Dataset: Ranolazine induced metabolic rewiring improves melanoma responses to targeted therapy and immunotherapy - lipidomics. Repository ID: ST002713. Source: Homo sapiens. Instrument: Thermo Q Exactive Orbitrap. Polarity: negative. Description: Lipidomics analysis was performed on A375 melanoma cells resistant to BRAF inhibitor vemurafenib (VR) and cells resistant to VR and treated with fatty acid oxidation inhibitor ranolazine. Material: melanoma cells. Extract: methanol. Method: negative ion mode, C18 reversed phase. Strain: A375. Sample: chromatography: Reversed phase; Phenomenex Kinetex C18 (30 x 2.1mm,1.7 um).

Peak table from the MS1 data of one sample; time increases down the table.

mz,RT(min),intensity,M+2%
609.5460,2.79,4.0e4,-
418.2142,2.79,3.9e4,-
153.1023,2.79,3.6e4,-
607.4219,2.80,1.2e5,-
381.2417,2.80,9.4e4,-
333.2801,2.80,8.9e4,-
551.4679,2.80,7.5e4,-
495.2628,2.80,5.9e4,-
965.5161,2.80,5.2e4,-
587.3412,2.80,4.5e4,-
552.2658,2.80,4.2e4,-
305.1609,2.80,3.3e4,-
201.9251,2.81,1.6e5,-
589.5181,2.81,1.6e5,-
447.2723,2.81,1.0e5,-
1355.2877,2.81,7.5e4,-
493.2651,2.81,4.4e4,-
757.9150,2.81,4.1e4,-
581.4784,2.81,4.0e4,-
150.0661,2.81,3.9e4,-
150.0549,2.81,3.7e4,-
160.9784,2.81,3.5e4,-
329.1973,2.81,3.3e4,-
427.3429,2.81,2.8e4,-
418.3021,2.82,1.1e5,-
595.5308,2.82,7.8e4,-
441.2509,2.82,7.7e4,-
529.3905,2.82,6.9e4,-
841.5033,2.82,4.7e4,-
561.4869,2.82,4.4e4,-
333.1925,2.82,4.3e4,-
553.4476,2.82,4.1e4,-
195.1020,2.82,3.4e4,-
466.1920,2.82,3.1e4,-
459.2241,2.83,1.1e5,-
1253.2471,2.83,7.1e4,-
286.1661,2.83,5.4e4,-
223.1448,2.83,3.9e4,-
383.1710,2.83,3.6e4,-
455.3748,2.83,3.1e4,-
817.5037,2.84,9.8e4,-
417.2680,2.84,6.5e4,-
780.5411,2.84,5.1e4,-
495.4055,2.84,4.7e4,-
427.3062,2.84,4.6e4,-
257.2122,2.84,4.5e4,-
441.3223,2.84,4.4e4,-
868.5212,2.84,4.4e4,-
512.2353,2.84,4.4e4,-
297.1709,2.84,3.8e4,-
245.0665,2.84,3.5e4,-
457.2090,2.84,3.2e4,-
855.5028,2.84,1.2e5,-
1380.8011,2.84,1.1e5,-
667.5888,2.84,7.1e4,-
615.3605,2.84,4.9e4,-
483.2598,2.85,1.3e5,-
706.4667,2.85,1.2e5,-
375.1665,2.85,6.6e4,-
173.0810,2.85,5.5e4,-
395.3169,2.85,4.2e4,-
345.1922,2.85,3.7e4,-
409.3684,2.85,2.9e4,-
1177.7210,2.86,1.0e5,-
303.1815,2.86,5.4e4,-
311.1503,2.86,5.0e4,-
261.0980,2.86,4.1e4,-
139.0753,2.86,3.6e4,-
439.3063,2.86,3.3e4,-
495.4423,2.87,1.6e5,-
149.0085,2.87,1.1e5,-
879.6362,2.87,8.3e4,-
831.5026,2.87,6.5e4,-
769.5030,2.87,6.3e4,-
587.3408,2.87,4.7e4,-
501.2346,2.87,3.3e4,-
869.5194,2.88,1.2e5,-
755.3474,2.88,1.2e5,-
994.5905,2.88,7.0e4,-
509.4571,2.88,6.2e4,-
931.5954,2.88,6.2e4,-
255.1600,2.88,4.1e4,-
158.9773,2.88,3.8e4,-
335.2960,2.89,7.9e4,-
269.1509,2.89,4.3e4,-
153.1022,2.89,3.9e4,-
150.0661,2.89,3.7e4,-
795.5187,2.89,1.1e5,-
915.5235,2.89,5.2e4,-
269.1033,2.89,5.0e4,-
211.1083,2.89,4.7e4,-
806.5569,2.91,6.8e4,-
535.4734,2.91,6.2e4,-
303.1451,2.91,4.3e4,-
467.4107,2.91,3.9e4,-
195.1384,2.91,3.9e4,-
669.6044,2.92,1.3e5,-
421.3098,2.92,1.2e5,-
968.5112,2.92,9.5e4,-
329.2882,2.92,9.5e4,-
